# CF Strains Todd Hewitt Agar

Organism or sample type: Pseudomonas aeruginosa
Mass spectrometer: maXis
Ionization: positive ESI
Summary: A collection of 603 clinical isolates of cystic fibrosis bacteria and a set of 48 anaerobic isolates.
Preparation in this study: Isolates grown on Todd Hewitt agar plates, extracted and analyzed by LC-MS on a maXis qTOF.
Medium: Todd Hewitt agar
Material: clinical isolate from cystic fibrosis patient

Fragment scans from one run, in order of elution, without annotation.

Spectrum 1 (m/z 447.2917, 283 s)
m/z | Height
----- | -----
52.062 | 12.34
92.890 | 12.34
127.063 | 12.99
165.098 | 12.55
197.150 | 16.66
198.128 | 12.55
256.125 | 17.10
257.122 | 14.93
262.022 | 16.66
264.176 | 12.34
291.145 | 13.85
302.989 | 13.21
316.111 | 15.80
332.909 | 12.34
335.117 | 15.59
351.142 | 12.77
431.325 | 14.07
447.291 | 100.00

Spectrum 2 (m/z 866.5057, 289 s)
m/z | Height
----- | -----
115.036 | 17.50
205.083 | 12.06
209.088 | 11.87
229.167 | 13.23
344.181 | 50.59
345.183 | 19.07
426.244 | 14.20
429.960 | 11.48
444.143 | 11.48
453.251 | 14.98
473.275 | 100.00
474.281 | 26.66
572.338 | 12.65
572.396 | 12.84
578.667 | 13.43
583.320 | 14.20
653.357 | 18.87
679.410 | 12.84

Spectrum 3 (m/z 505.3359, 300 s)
m/z | Height
----- | -----
115.074 | 9.58
166.981 | 8.65
186.915 | 8.34
230.967 | 9.58
233.192 | 8.50
256.918 | 10.82
261.029 | 9.58
269.975 | 9.89
272.135 | 8.81
293.228 | 8.34
328.982 | 11.75
359.241 | 9.12
375.404 | 8.97
411.030 | 9.27
463.196 | 8.34
484.923 | 9.43
503.372 | 8.34
505.337 | 100.00

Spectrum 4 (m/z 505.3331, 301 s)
m/z | Height
----- | -----
116.072 | 12.39
136.828 | 11.33
163.087 | 10.44
164.928 | 10.62
194.048 | 12.21
196.080 | 13.81
256.953 | 14.33
286.968 | 10.80
319.144 | 12.21
325.016 | 13.10
346.217 | 10.44
353.235 | 10.80
363.274 | 10.80
375.022 | 12.04
379.966 | 11.33
413.274 | 17.16
430.261 | 10.62
505.332 | 100.00

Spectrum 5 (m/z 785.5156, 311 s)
m/z | Height
----- | -----
70.026 | 13.70
108.047 | 12.33
147.073 | 13.11
185.133 | 12.52
233.192 | 32.50
244.128 | 54.00
245.074 | 12.52
245.130 | 13.11
344.824 | 13.70
440.264 | 12.33
509.779 | 13.31
549.012 | 11.94
553.333 | 100.00
553.432 | 18.01
554.337 | 50.49
554.405 | 17.22
555.335 | 19.18
600.898 | 20.74

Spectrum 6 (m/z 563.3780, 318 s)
m/z | Height
----- | -----
80.945 | 12.48
121.024 | 10.19
144.890 | 10.37
149.008 | 9.84
169.020 | 10.02
185.004 | 11.60
197.928 | 15.99
228.112 | 10.55
264.144 | 12.13
272.185 | 11.25
324.182 | 10.72
331.030 | 9.67
340.145 | 9.67
344.927 | 11.25
347.168 | 10.02
371.876 | 10.55
392.228 | 13.35
563.377 | 100.00

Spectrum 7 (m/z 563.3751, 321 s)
m/z | Height
----- | -----
112.990 | 11.43
149.010 | 14.03
170.104 | 12.43
173.081 | 10.22
208.971 | 12.62
229.128 | 13.23
269.988 | 11.43
291.040 | 11.43
298.975 | 11.22
307.017 | 12.83
337.155 | 12.02
364.936 | 10.22
376.170 | 11.43
416.063 | 13.23
426.977 | 10.02
500.281 | 12.23
507.210 | 11.62
563.375 | 100.00

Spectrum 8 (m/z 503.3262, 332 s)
m/z | Height
----- | -----
131.005 | 11.03
136.933 | 16.55
159.063 | 14.06
162.965 | 11.03
166.951 | 11.03
172.132 | 12.10
182.157 | 10.85
244.170 | 100.00
245.171 | 39.50
246.982 | 11.21
260.165 | 49.12
260.199 | 10.85
261.171 | 17.26
262.966 | 12.82
273.149 | 13.17
326.125 | 11.03
332.695 | 11.39
352.922 | 11.03

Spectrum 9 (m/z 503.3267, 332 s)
m/z | Height
----- | -----
63.948 | 10.57
81.074 | 10.05
197.134 | 10.05
203.085 | 11.93
203.144 | 10.05
232.096 | 12.10
242.148 | 13.96
244.051 | 10.73
244.169 | 70.36
245.170 | 21.13
260.162 | 100.00
261.169 | 15.67
294.998 | 10.05
317.960 | 10.39
356.258 | 10.05
370.789 | 9.71
384.175 | 9.88
413.254 | 15.50

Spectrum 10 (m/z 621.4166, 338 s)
m/z | Height
----- | -----
161.093 | 6.37
215.148 | 9.75
231.158 | 6.50
261.087 | 11.57
277.987 | 8.58
311.127 | 7.54
325.031 | 8.45
326.915 | 7.80
350.964 | 7.80
370.922 | 6.89
413.282 | 6.50
415.974 | 7.28
451.151 | 7.67
499.988 | 6.63
553.909 | 7.15
564.335 | 7.80
605.312 | 8.45
621.418 | 100.00

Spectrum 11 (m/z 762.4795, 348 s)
m/z | Height
----- | -----
115.038 | 15.65
133.085 | 11.96
194.941 | 12.83
229.017 | 13.26
229.157 | 100.00
233.191 | 54.98
246.068 | 12.39
252.072 | 12.39
274.169 | 11.74
282.968 | 12.61
302.146 | 16.74
399.203 | 20.43
469.055 | 13.05
530.301 | 25.88
531.292 | 13.48
654.039 | 14.78
673.068 | 11.74
682.991 | 15.00

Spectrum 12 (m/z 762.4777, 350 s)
m/z | Height
----- | -----
120.085 | 13.32
151.009 | 13.11
184.077 | 12.89
226.868 | 12.48
227.110 | 14.38
229.155 | 100.00
229.193 | 12.26
233.192 | 42.92
261.128 | 13.75
284.142 | 13.32
302.152 | 13.32
307.124 | 12.89
467.231 | 12.68
495.194 | 13.53
530.299 | 76.32
536.571 | 15.01
565.879 | 13.95
683.115 | 13.32

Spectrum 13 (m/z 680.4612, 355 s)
m/z | Height
----- | -----
131.001 | 22.91
169.022 | 17.17
190.125 | 16.17
223.265 | 21.55
265.140 | 15.83
271.142 | 22.57
314.967 | 16.50
333.163 | 19.53
381.164 | 18.19
396.000 | 16.84
419.252 | 24.92
437.197 | 17.51
532.257 | 16.50
563.216 | 19.19
572.867 | 16.84
587.115 | 16.50
678.525 | 18.86
680.462 | 100.00

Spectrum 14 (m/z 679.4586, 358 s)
m/z | Height
----- | -----
99.989 | 9.38
115.042 | 9.70
120.081 | 10.20
130.999 | 9.21
151.007 | 7.57
328.870 | 7.73
358.801 | 10.53
382.819 | 9.54
438.210 | 8.06
490.921 | 11.18
491.103 | 10.69
494.857 | 8.88
506.946 | 8.22
511.949 | 8.88
514.944 | 10.36
571.013 | 12.17
677.013 | 7.89
679.460 | 100.00

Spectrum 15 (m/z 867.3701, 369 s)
m/z | Height
----- | -----
453.167 | 100.00
454.169 | 19.52
455.164 | 10.35

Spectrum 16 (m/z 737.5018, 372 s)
m/z | Height
----- | -----
100.077 | 7.46
115.076 | 7.73
158.129 | 9.91
179.028 | 8.55
313.211 | 7.73
323.304 | 13.98
345.153 | 8.41
356.936 | 7.32
437.189 | 27.95
438.189 | 15.20
460.824 | 9.09
466.861 | 7.32
480.999 | 8.41
484.004 | 7.32
588.203 | 9.50
604.050 | 8.41
667.324 | 7.46
737.503 | 100.00

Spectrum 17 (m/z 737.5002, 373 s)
m/z | Height
----- | -----
115.038 | 7.55
205.157 | 7.55
247.016 | 6.67
323.307 | 7.22
343.208 | 7.33
381.172 | 7.11
437.194 | 10.28
439.197 | 7.00
465.964 | 7.11
500.250 | 7.44
531.000 | 6.24
537.074 | 6.24
575.520 | 6.35
637.148 | 6.24
644.026 | 6.13
679.394 | 6.35
681.796 | 6.24
737.500 | 100.00

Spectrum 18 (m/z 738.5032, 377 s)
m/z | Height
----- | -----
101.096 | 38.42
135.048 | 39.13
152.044 | 45.65
211.145 | 39.84
215.142 | 45.65
222.022 | 38.42
233.174 | 41.30
267.966 | 38.42
295.188 | 50.71
308.303 | 43.48
398.713 | 39.13
429.024 | 50.71
503.451 | 40.59
524.232 | 39.84
533.931 | 39.13
544.339 | 42.02
561.975 | 52.17
738.504 | 100.00

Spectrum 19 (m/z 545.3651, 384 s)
m/z | Height
----- | -----
103.125 | 13.48
112.991 | 9.15
131.006 | 10.82
135.080 | 10.15
197.120 | 8.82
250.943 | 8.82
264.079 | 8.32
307.884 | 9.32
325.959 | 13.81
331.904 | 9.81
337.863 | 12.48
374.137 | 9.99
414.903 | 9.81
459.988 | 9.99
460.995 | 12.15
503.317 | 10.98
542.806 | 14.64
545.365 | 100.00

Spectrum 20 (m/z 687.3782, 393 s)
m/z | Height
----- | -----
317.141 | 6.37
323.158 | 5.14
335.154 | 30.13
336.159 | 6.25
353.163 | 17.75
409.190 | 100.00
410.192 | 27.44

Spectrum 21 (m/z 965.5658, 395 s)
m/z | Height
----- | -----
139.138 | 4.93
318.136 | 4.93
409.191 | 100.00
410.194 | 21.39
411.189 | 11.95
412.830 | 4.93
467.215 | 4.59
551.405 | 5.19
574.458 | 5.98
584.258 | 4.33
595.336 | 13.24
596.329 | 7.62
627.149 | 5.54
687.389 | 6.32
687.936 | 5.11
688.380 | 10.22
691.309 | 4.59
876.370 | 4.50

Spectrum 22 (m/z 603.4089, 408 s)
m/z | Height
----- | -----
135.007 | 12.62
166.127 | 19.70
186.931 | 14.14
211.131 | 14.14
245.036 | 12.37
279.185 | 13.13
310.309 | 13.13
327.335 | 29.30
336.174 | 13.89
343.124 | 15.15
382.151 | 15.41
412.946 | 15.15
479.170 | 13.38
504.688 | 17.93
528.324 | 13.13
561.362 | 13.13
600.357 | 14.39
603.404 | 100.00

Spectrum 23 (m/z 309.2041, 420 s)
m/z | Height
----- | -----
107.890 | 11.93
117.079 | 13.60
119.083 | 13.39
137.014 | 12.98
158.875 | 13.18
159.068 | 94.78
160.084 | 17.15
167.071 | 12.13
169.915 | 12.13
172.074 | 100.00
172.111 | 11.93
182.095 | 12.34
183.068 | 18.20
184.075 | 23.43
185.083 | 24.68
186.093 | 23.01
210.096 | 24.68
271.158 | 14.22

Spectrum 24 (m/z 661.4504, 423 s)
m/z | Height
----- | -----
134.995 | 13.09
151.007 | 11.45
159.090 | 13.55
233.992 | 15.42
267.163 | 11.91
306.174 | 14.95
343.168 | 11.45
357.143 | 14.72
373.845 | 12.38
388.084 | 17.99
404.175 | 14.01
408.185 | 15.65
495.268 | 12.62
604.319 | 15.89
608.392 | 12.15
624.527 | 11.68
650.693 | 11.91
661.448 | 100.00

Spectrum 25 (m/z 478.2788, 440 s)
m/z | Height
----- | -----
119.094 | 96.27
171.140 | 74.05
175.137 | 82.68
215.026 | 66.67
222.085 | 90.13
227.215 | 64.18
232.881 | 61.73
241.051 | 60.49
245.233 | 76.54
272.916 | 69.12
279.167 | 100.00
293.164 | 60.49
299.037 | 72.81
318.162 | 64.18
357.155 | 76.54
363.176 | 62.94
390.882 | 60.49
461.320 | 65.42

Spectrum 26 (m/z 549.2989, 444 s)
m/z | Height
----- | -----
104.994 | 14.60
122.848 | 7.12
205.095 | 7.24
215.101 | 11.34
233.110 | 22.56
234.121 | 8.20
269.208 | 7.12
300.066 | 8.44
308.331 | 7.84
337.349 | 7.12
379.087 | 6.99
379.168 | 100.00
380.176 | 27.61
381.180 | 13.27
397.180 | 7.96
475.193 | 9.77
547.336 | 8.81
549.301 | 8.69

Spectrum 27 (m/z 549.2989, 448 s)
m/z | Height
----- | -----
104.992 | 8.33
130.999 | 4.62
147.077 | 5.22
149.022 | 7.34
215.102 | 6.81
233.109 | 6.36
237.119 | 4.62
244.933 | 4.54
253.111 | 4.47
264.085 | 5.00
321.214 | 4.54
362.176 | 5.15
379.168 | 100.00
379.235 | 6.81
380.172 | 15.44
492.289 | 5.07
498.530 | 5.75
549.298 | 8.03

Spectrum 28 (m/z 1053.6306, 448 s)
m/z | Height
----- | -----
135.002 | 14.94
197.114 | 12.29
208.913 | 16.15
236.798 | 19.52
260.900 | 13.98
363.054 | 15.66
394.281 | 15.66
449.260 | 13.73
455.311 | 12.52
456.320 | 12.05
488.185 | 13.49
549.300 | 100.00
549.354 | 13.98
550.296 | 37.84
550.376 | 14.70
703.138 | 12.29
720.326 | 13.49
939.322 | 14.45

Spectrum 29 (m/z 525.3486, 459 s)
m/z | Height
----- | -----
101.096 | 12.60
116.079 | 13.39
133.088 | 31.49
134.089 | 23.43
135.102 | 12.21
139.042 | 11.42
158.129 | 12.21
186.130 | 12.60
246.055 | 14.37
313.205 | 18.31
327.221 | 11.22
395.150 | 14.76
420.165 | 13.39
431.284 | 12.79
505.332 | 13.78
509.406 | 11.81
522.350 | 12.01
525.350 | 100.00

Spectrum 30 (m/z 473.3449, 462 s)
m/z | Height
----- | -----
95.091 | 14.71
138.103 | 12.18
146.053 | 12.82
152.054 | 15.12
159.080 | 12.61
167.079 | 14.28
174.107 | 10.71
184.868 | 10.08
203.093 | 10.50
212.920 | 13.44
232.129 | 18.91
251.044 | 10.30
330.216 | 14.07
391.236 | 11.77
413.250 | 11.13
414.261 | 10.50
471.253 | 11.55
473.346 | 100.00

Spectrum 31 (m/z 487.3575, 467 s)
m/z | Height
----- | -----
82.948 | 11.57
124.968 | 11.57
159.108 | 10.60
193.115 | 11.08
211.096 | 14.45
227.110 | 11.57
246.120 | 12.29
271.168 | 13.73
273.129 | 10.36
282.285 | 12.52
284.927 | 14.70
325.124 | 11.33
359.178 | 11.80
373.230 | 11.08
375.180 | 12.05
385.316 | 14.22
466.556 | 13.26
487.361 | 100.00

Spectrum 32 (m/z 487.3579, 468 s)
m/z | Height
----- | -----
88.112 | 8.47
153.087 | 7.45
172.059 | 9.49
175.089 | 9.49
179.068 | 11.10
186.084 | 7.15
189.165 | 11.68
197.801 | 8.17
210.112 | 6.42
214.920 | 8.61
221.075 | 7.01
306.194 | 8.32
354.203 | 7.15
382.780 | 6.71
416.212 | 6.57
427.212 | 8.61
485.285 | 8.17
487.360 | 100.00

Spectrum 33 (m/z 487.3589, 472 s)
m/z | Height
----- | -----
140.068 | 10.11
164.929 | 9.54
192.051 | 11.83
210.110 | 8.40
217.156 | 9.54
218.915 | 8.78
232.092 | 12.60
256.030 | 9.54
295.042 | 11.64
295.165 | 11.83
298.267 | 10.11
369.151 | 8.78
371.159 | 8.78
393.283 | 8.01
427.284 | 8.01
428.227 | 9.74
442.185 | 8.20
487.360 | 100.00

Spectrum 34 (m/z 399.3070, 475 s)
m/z | Height
----- | -----
109.103 | 8.06
129.047 | 4.93
157.086 | 7.34
170.078 | 8.18
237.156 | 5.41
243.210 | 4.57
296.286 | 6.26
297.299 | 5.05
299.191 | 4.81
300.375 | 5.90
310.295 | 6.98
338.324 | 4.69
338.938 | 6.62
343.226 | 6.14
397.234 | 11.19
397.298 | 5.65
397.325 | 6.26
399.305 | 100.00

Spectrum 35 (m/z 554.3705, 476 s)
m/z | Height
----- | -----
95.863 | 13.28
117.093 | 22.58
171.034 | 14.23
191.113 | 15.94
206.135 | 14.23
233.180 | 18.59
273.179 | 14.61
290.209 | 19.17
331.219 | 19.92
357.182 | 17.08
376.239 | 24.29
383.206 | 14.04
389.247 | 18.41
447.293 | 18.97
448.304 | 16.88
492.285 | 14.79
529.359 | 29.03
554.370 | 100.00

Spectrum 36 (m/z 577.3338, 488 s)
m/z | Height
----- | -----
104.995 | 33.47
149.019 | 13.89
165.015 | 11.74
218.083 | 12.33
233.111 | 19.18
261.138 | 12.13
306.154 | 12.33
361.148 | 13.11
379.170 | 100.00
380.177 | 25.24
407.201 | 42.85
409.198 | 17.03
411.175 | 11.94
426.324 | 14.28
519.280 | 13.70
575.290 | 12.33
575.403 | 12.52
577.338 | 17.81

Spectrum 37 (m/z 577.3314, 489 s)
m/z | Height
----- | -----
104.993 | 16.94
118.090 | 8.59
141.105 | 8.70
149.015 | 7.12
202.960 | 7.01
233.113 | 9.38
243.136 | 9.27
310.145 | 7.12
323.081 | 9.72
369.373 | 6.89
373.162 | 7.01
379.169 | 100.00
380.177 | 22.38
407.203 | 38.99
408.201 | 15.37
409.219 | 7.12
563.379 | 7.57
577.329 | 22.83

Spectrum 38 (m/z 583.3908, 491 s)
m/z | Height
----- | -----
117.094 | 26.59
186.119 | 14.26
244.048 | 12.98
259.091 | 14.26
273.185 | 13.20
279.723 | 11.70
283.335 | 16.17
292.228 | 12.98
352.175 | 12.98
389.263 | 16.81
436.277 | 13.40
444.361 | 11.70
447.240 | 13.40
447.290 | 24.46
505.330 | 16.38
507.348 | 24.46
580.317 | 25.10
583.389 | 100.00

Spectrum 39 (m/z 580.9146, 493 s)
m/z | Height
----- | -----
117.092 | 67.63
175.132 | 50.00
186.121 | 55.37
187.127 | 35.79
215.141 | 81.40
244.166 | 34.81
291.220 | 39.21
313.198 | 33.33
331.205 | 60.79
332.209 | 33.33
379.177 | 36.77
380.172 | 100.00
408.212 | 54.39
412.309 | 33.81
446.998 | 33.81
447.301 | 47.56
520.332 | 33.33
579.354 | 35.79

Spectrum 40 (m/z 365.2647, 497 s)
m/z | Height
----- | -----
95.087 | 18.93
111.064 | 12.13
118.977 | 15.98
123.082 | 18.64
127.146 | 15.69
129.068 | 13.61
142.165 | 19.53
144.173 | 14.79
150.072 | 12.72
156.177 | 19.82
157.120 | 17.46
199.019 | 15.38
226.257 | 16.27
253.048 | 15.09
254.273 | 14.20
256.297 | 100.00
260.120 | 16.86
359.242 | 16.27

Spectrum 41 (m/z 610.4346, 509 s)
m/z | Height
----- | -----
108.087 | 20.10
117.093 | 27.51
118.092 | 17.46
165.925 | 18.52
166.125 | 19.31
175.132 | 31.47
176.139 | 20.90
186.124 | 100.00
187.127 | 17.99
215.168 | 21.42
233.175 | 26.71
242.851 | 19.04
262.193 | 17.99
331.206 | 21.42
389.245 | 18.79
447.293 | 22.22
505.331 | 23.55
563.375 | 25.39

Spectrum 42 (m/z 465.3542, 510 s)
m/z | Height
----- | -----
86.095 | 7.75
115.076 | 6.96
123.119 | 8.67
139.105 | 9.07
150.087 | 7.10
177.110 | 7.10
184.949 | 7.36
207.101 | 9.20
209.123 | 7.10
217.159 | 8.41
220.187 | 10.12
311.292 | 7.62
353.090 | 10.64
353.235 | 15.64
353.265 | 7.62
354.230 | 7.49
463.308 | 7.75
465.353 | 100.00

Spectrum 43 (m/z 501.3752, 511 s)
m/z | Height
----- | -----
121.066 | 9.66
151.068 | 9.82
174.052 | 9.34
175.037 | 10.47
175.105 | 11.11
179.070 | 11.43
180.110 | 10.14
185.079 | 16.75
194.131 | 11.43
197.084 | 10.63
207.015 | 10.47
226.943 | 9.66
250.116 | 10.63
324.164 | 9.34
340.210 | 9.66
465.359 | 9.82
478.079 | 9.18
501.375 | 100.00

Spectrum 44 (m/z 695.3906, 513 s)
m/z | Height
----- | -----
158.194 | 12.92
200.881 | 14.17
233.105 | 11.25
290.772 | 11.66
298.288 | 12.50
313.283 | 15.21
348.752 | 12.71
379.296 | 14.38
408.403 | 11.66
425.270 | 11.46
446.140 | 11.66
448.297 | 13.54
520.259 | 11.88
551.501 | 14.79
552.518 | 22.91
553.535 | 12.08
692.463 | 14.79
695.389 | 100.00

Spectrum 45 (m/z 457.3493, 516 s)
m/z | Height
----- | -----
162.045 | 7.93
176.070 | 7.81
205.129 | 7.01
213.173 | 7.01
217.118 | 4.50
219.141 | 6.88
249.117 | 6.35
259.045 | 6.22
281.132 | 5.42
282.126 | 7.54
288.229 | 5.29
290.847 | 6.35
297.067 | 7.28
299.144 | 5.82
346.184 | 7.01
410.156 | 4.90
455.349 | 4.23
457.349 | 100.00

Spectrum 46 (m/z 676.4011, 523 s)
m/z | Height
----- | -----
140.103 | 19.23
227.101 | 16.63
260.179 | 15.84
306.168 | 64.40
324.181 | 19.23
332.191 | 16.37
349.211 | 19.74
415.171 | 16.37
448.195 | 18.18
495.269 | 29.61
556.343 | 17.14
564.282 | 24.16
577.520 | 27.27
577.639 | 18.70
586.406 | 18.18
616.388 | 25.20
663.446 | 19.74
676.403 | 100.00

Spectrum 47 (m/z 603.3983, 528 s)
m/z | Height
----- | -----
139.119 | 14.26
144.082 | 16.88
177.055 | 14.04
213.072 | 14.92
227.133 | 14.48
257.097 | 18.42
280.160 | 14.92
389.198 | 13.60
409.272 | 25.44
447.290 | 13.38
474.262 | 14.04
491.283 | 18.64
522.400 | 21.50
543.380 | 41.46
544.385 | 30.93
553.278 | 13.60
601.473 | 14.48
603.403 | 100.00

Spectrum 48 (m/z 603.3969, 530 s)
m/z | Height
----- | -----
90.052 | 10.23
127.039 | 11.91
155.094 | 12.21
305.186 | 11.91
322.234 | 10.99
325.212 | 14.81
359.149 | 10.08
362.189 | 10.84
387.275 | 11.60
390.189 | 14.50
409.266 | 18.16
410.273 | 14.97
431.255 | 14.50
491.267 | 35.11
492.285 | 13.75
521.386 | 26.27
543.373 | 23.82
603.398 | 100.00

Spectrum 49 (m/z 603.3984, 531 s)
m/z | Height
----- | -----
125.082 | 13.22
211.141 | 12.83
213.109 | 13.42
239.093 | 16.86
325.212 | 13.99
363.260 | 12.65
407.202 | 24.90
409.267 | 18.20
431.252 | 14.56
437.342 | 14.56
449.268 | 12.45
463.334 | 12.65
491.271 | 28.93
521.396 | 19.92
522.397 | 20.89
543.380 | 30.64
544.387 | 23.38
603.402 | 100.00

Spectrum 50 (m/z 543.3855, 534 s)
m/z | Height
----- | -----
173.086 | 10.38
179.068 | 10.78
223.051 | 12.18
228.969 | 11.38
229.101 | 12.77
239.097 | 17.16
273.166 | 10.18
297.163 | 10.38
299.219 | 13.57
311.295 | 10.18
321.236 | 10.98
396.277 | 10.18
434.251 | 10.78
477.314 | 10.58
505.292 | 11.77
540.847 | 10.78
541.381 | 10.98
543.388 | 100.00

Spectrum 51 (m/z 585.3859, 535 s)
m/z | Height
----- | -----
105.058 | 15.75
120.162 | 17.74
242.782 | 15.97
278.141 | 37.48
281.140 | 17.96
283.270 | 16.19
317.181 | 24.83
335.201 | 33.03
361.236 | 18.18
411.227 | 15.52
421.258 | 100.00
422.258 | 71.39
468.310 | 16.85
473.262 | 19.07
504.327 | 16.41
528.325 | 15.30
583.382 | 17.52
585.387 | 70.07

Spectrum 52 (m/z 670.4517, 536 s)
m/z | Height
----- | -----
87.048 | 35.38
101.098 | 30.66
157.108 | 28.78
215.142 | 40.58
232.126 | 34.42
233.175 | 46.70
244.176 | 41.04
291.218 | 33.01
292.239 | 29.71
331.206 | 33.50
361.210 | 44.34
389.247 | 50.93
505.331 | 29.25
507.295 | 29.71
569.399 | 30.20
607.426 | 32.54
614.197 | 32.08
670.462 | 100.00

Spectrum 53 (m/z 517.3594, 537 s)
m/z | Height
----- | -----
107.048 | 22.17
149.060 | 26.05
151.041 | 11.00
205.121 | 24.27
220.143 | 13.27
230.155 | 10.19
247.104 | 13.76
248.128 | 22.81
275.169 | 38.84
283.114 | 10.36
288.174 | 10.52
305.163 | 11.00
344.186 | 13.43
404.202 | 22.17
405.235 | 41.26
461.292 | 14.40
515.389 | 26.86
517.359 | 100.00

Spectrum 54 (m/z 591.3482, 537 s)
m/z | Height
----- | -----
133.103 | 22.96
235.132 | 30.49
236.134 | 36.47
250.156 | 24.84
263.126 | 37.74
281.134 | 74.22
282.138 | 34.91
296.210 | 23.27
313.286 | 27.66
406.015 | 24.52
528.329 | 25.15
529.389 | 22.64
531.333 | 40.26
588.352 | 26.73
588.548 | 24.52
589.346 | 41.50
589.393 | 24.84
591.352 | 100.00

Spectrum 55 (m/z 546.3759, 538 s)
m/z | Height
----- | -----
134.065 | 7.46
137.061 | 6.61
185.082 | 7.04
190.133 | 8.10
225.075 | 18.23
258.176 | 8.10
322.131 | 11.19
377.198 | 17.48
416.302 | 7.25
432.232 | 7.57
434.250 | 44.87
435.253 | 11.51
435.360 | 6.93
437.208 | 13.85
489.322 | 19.82
490.323 | 8.31
544.356 | 8.53
546.374 | 100.00

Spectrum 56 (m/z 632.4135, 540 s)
m/z | Height
----- | -----
251.091 | 3.85
308.149 | 4.12
375.169 | 4.30
387.148 | 3.44
402.259 | 4.35
458.248 | 6.71
460.270 | 9.88
461.265 | 6.43
462.279 | 5.30
520.288 | 12.28
521.300 | 3.90
570.374 | 4.17
572.390 | 19.30
572.501 | 3.53
573.393 | 9.42
630.401 | 5.89
630.503 | 3.94
632.412 | 100.00

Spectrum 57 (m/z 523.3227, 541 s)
m/z | Height
----- | -----
81.028 | 15.94
107.052 | 15.06
159.113 | 17.03
192.141 | 27.51
208.123 | 13.76
236.083 | 13.76
264.119 | 23.14
313.174 | 13.54
325.238 | 13.98
378.970 | 15.28
394.320 | 13.76
411.191 | 31.67
429.036 | 16.81
467.269 | 20.09
507.429 | 14.20
520.302 | 17.69
521.301 | 43.90
523.323 | 100.00

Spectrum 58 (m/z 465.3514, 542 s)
m/z | Height
----- | -----
95.083 | 15.49
97.063 | 16.17
148.111 | 24.15
149.099 | 25.29
163.110 | 16.86
190.121 | 29.39
191.107 | 46.24
208.054 | 24.83
208.126 | 14.12
232.138 | 15.94
237.113 | 18.91
247.166 | 14.12
278.147 | 19.13
306.202 | 23.46
307.215 | 18.46
311.087 | 14.81
463.328 | 14.81
465.353 | 100.00

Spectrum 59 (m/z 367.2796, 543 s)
m/z | Height
----- | -----
86.097 | 21.95
93.067 | 10.66
95.091 | 21.31
105.067 | 16.93
147.116 | 19.43
183.024 | 16.61
183.067 | 17.87
183.186 | 14.73
197.139 | 11.91
211.984 | 11.91
239.168 | 14.73
267.293 | 12.54
270.900 | 18.49
277.202 | 10.97
306.932 | 16.61
324.324 | 100.00
325.330 | 36.06
349.103 | 15.99

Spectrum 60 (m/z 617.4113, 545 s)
m/z | Height
----- | -----
69.912 | 10.70
133.069 | 11.01
268.836 | 10.24
294.176 | 10.54
307.132 | 10.54
313.217 | 9.92
333.142 | 16.89
417.273 | 24.18
418.260 | 12.56
423.278 | 9.92
424.285 | 13.49
446.251 | 20.31
463.276 | 11.79
505.280 | 11.01
557.389 | 17.05
615.434 | 13.18
615.574 | 20.00
617.415 | 100.00

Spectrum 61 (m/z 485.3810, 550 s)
m/z | Height
----- | -----
109.099 | 14.28
183.140 | 17.61
203.053 | 14.76
228.196 | 13.57
255.257 | 12.14
283.254 | 11.43
299.075 | 14.76
322.705 | 9.05
340.236 | 13.57
358.380 | 8.57
426.172 | 9.52
442.348 | 13.81
445.263 | 8.33
467.175 | 12.85
480.298 | 8.33
482.252 | 10.47
483.255 | 9.05
485.378 | 100.00

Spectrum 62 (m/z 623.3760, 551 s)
m/z | Height
----- | -----
132.966 | 12.05
137.131 | 12.87
144.944 | 12.05
193.087 | 16.99
239.091 | 23.60
251.132 | 16.17
257.096 | 13.70
279.180 | 11.72
292.153 | 11.72
314.128 | 14.20
342.307 | 11.88
421.262 | 20.30
463.306 | 16.83
509.312 | 11.55
591.467 | 12.21
621.368 | 16.50
621.441 | 16.50
623.373 | 100.00

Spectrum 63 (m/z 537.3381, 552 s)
m/z | Height
----- | -----
83.115 | 12.11
149.096 | 13.06
167.070 | 15.78
193.050 | 13.88
211.060 | 13.33
213.073 | 27.61
236.129 | 19.32
254.138 | 16.47
282.279 | 13.75
293.170 | 13.88
311.293 | 12.66
384.264 | 13.20
423.197 | 14.56
425.216 | 18.77
426.213 | 23.67
477.317 | 16.32
535.323 | 49.51
537.336 | 100.00

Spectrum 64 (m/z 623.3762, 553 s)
m/z | Height
----- | -----
85.034 | 9.47
175.071 | 9.33
219.066 | 9.33
221.079 | 10.78
221.123 | 10.35
239.094 | 22.74
261.157 | 10.64
312.137 | 9.47
320.057 | 10.21
368.242 | 10.78
409.265 | 11.22
421.255 | 17.79
509.228 | 12.10
511.247 | 9.91
521.387 | 10.06
557.841 | 9.91
621.356 | 22.45
623.375 | 100.00

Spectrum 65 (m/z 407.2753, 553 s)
m/z | Height
----- | -----
121.096 | 7.04
123.111 | 10.39
135.122 | 10.21
172.890 | 10.21
183.026 | 21.66
184.030 | 9.16
198.997 | 7.57
212.106 | 9.16
227.122 | 7.57
283.118 | 10.21
295.153 | 100.00
296.158 | 25.88
304.136 | 9.51
316.186 | 14.09
341.230 | 7.92
351.288 | 10.03
369.312 | 7.92
407.275 | 43.31

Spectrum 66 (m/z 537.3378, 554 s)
m/z | Height
----- | -----
167.069 | 11.76
193.050 | 16.38
195.064 | 10.96
208.133 | 15.06
211.058 | 15.06
213.075 | 15.98
236.126 | 13.07
248.128 | 10.44
254.138 | 21.13
272.143 | 12.41
278.139 | 11.23
282.279 | 12.15
421.253 | 12.68
423.195 | 18.36
425.219 | 22.19
477.321 | 22.99
535.315 | 19.29
537.339 | 100.00

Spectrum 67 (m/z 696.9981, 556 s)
m/z | Height
----- | -----
82.943 | 51.76
117.090 | 79.74
157.103 | 47.56
175.133 | 85.30
177.200 | 67.14
186.122 | 100.00
233.174 | 73.44
273.185 | 81.10
302.709 | 55.96
331.112 | 49.66
381.293 | 60.16
406.144 | 51.76
447.290 | 69.24
448.288 | 48.24
552.509 | 47.56
693.421 | 56.64
694.422 | 65.72
695.460 | 49.66

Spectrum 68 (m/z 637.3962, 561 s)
m/z | Height
----- | -----
211.097 | 100.00
212.101 | 26.32
225.143 | 10.02
239.957 | 9.87
262.196 | 11.73
269.100 | 10.59
271.119 | 25.32
292.154 | 18.60
293.099 | 9.87
381.230 | 9.87
464.249 | 12.16
476.342 | 10.16
554.409 | 20.03
576.385 | 14.45
577.378 | 18.88
635.383 | 24.46
635.491 | 11.16
637.390 | 34.18

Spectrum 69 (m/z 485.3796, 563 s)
m/z | Height
----- | -----
90.973 | 8.43
151.077 | 8.72
175.129 | 9.30
176.060 | 8.58
184.893 | 10.61
298.861 | 8.28
342.785 | 7.56
377.197 | 8.43
399.314 | 7.70
420.923 | 7.85
456.465 | 7.56
460.300 | 7.70
461.371 | 8.28
469.334 | 7.56
482.260 | 7.85
483.298 | 10.47
483.527 | 7.85
485.380 | 100.00

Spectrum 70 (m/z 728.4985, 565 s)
m/z | Height
----- | -----
70.981 | 5.53
117.092 | 16.15
175.137 | 7.54
177.113 | 5.31
206.141 | 7.90
210.125 | 4.81
215.149 | 6.25
232.123 | 5.03
241.076 | 5.17
352.810 | 5.60
358.271 | 5.17
663.453 | 5.38
669.483 | 4.81
685.436 | 100.00
686.438 | 50.68
687.440 | 22.90
724.427 | 6.82
728.495 | 18.66

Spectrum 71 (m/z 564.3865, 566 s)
m/z | Height
----- | -----
77.930 | 13.33
107.087 | 14.07
109.100 | 13.15
174.076 | 24.07
184.890 | 16.11
240.121 | 16.66
258.133 | 49.63
370.262 | 23.33
392.237 | 35.18
453.279 | 12.41
482.380 | 50.93
483.398 | 19.45
504.366 | 80.37
505.364 | 18.52
506.378 | 12.78
561.320 | 18.88
562.336 | 20.19
564.386 | 100.00

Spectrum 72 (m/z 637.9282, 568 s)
m/z | Height
----- | -----
87.045 | 30.03
88.051 | 30.45
175.114 | 29.62
186.128 | 27.99
200.129 | 61.71
203.128 | 34.56
230.146 | 33.32
258.162 | 27.99
278.137 | 28.80
394.230 | 29.22
455.651 | 31.28
475.288 | 28.39
482.313 | 29.62
549.436 | 32.92
554.403 | 31.68
634.417 | 48.15
635.376 | 82.67
636.401 | 100.00

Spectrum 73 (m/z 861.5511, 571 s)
m/z | Height
----- | -----
139.112 | 17.42
166.101 | 15.78
199.132 | 31.15
415.170 | 84.62
416.178 | 33.81
471.236 | 100.00
527.298 | 61.28
563.219 | 37.30
564.224 | 21.92
581.238 | 42.02
583.361 | 17.00
619.283 | 17.42
637.295 | 30.93
638.307 | 17.63
675.357 | 22.55
676.359 | 28.69
693.365 | 16.19
731.409 | 17.21

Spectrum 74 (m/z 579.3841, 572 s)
m/z | Height
----- | -----
81.097 | 6.59
87.048 | 8.48
95.085 | 7.48
211.094 | 6.59
233.172 | 7.14
371.161 | 10.83
447.244 | 6.59
448.220 | 8.15
465.242 | 18.08
467.257 | 12.27
467.905 | 6.36
468.265 | 7.81
539.314 | 8.59
540.319 | 7.14
576.395 | 7.03
577.367 | 40.75
577.478 | 9.04
579.385 | 100.00
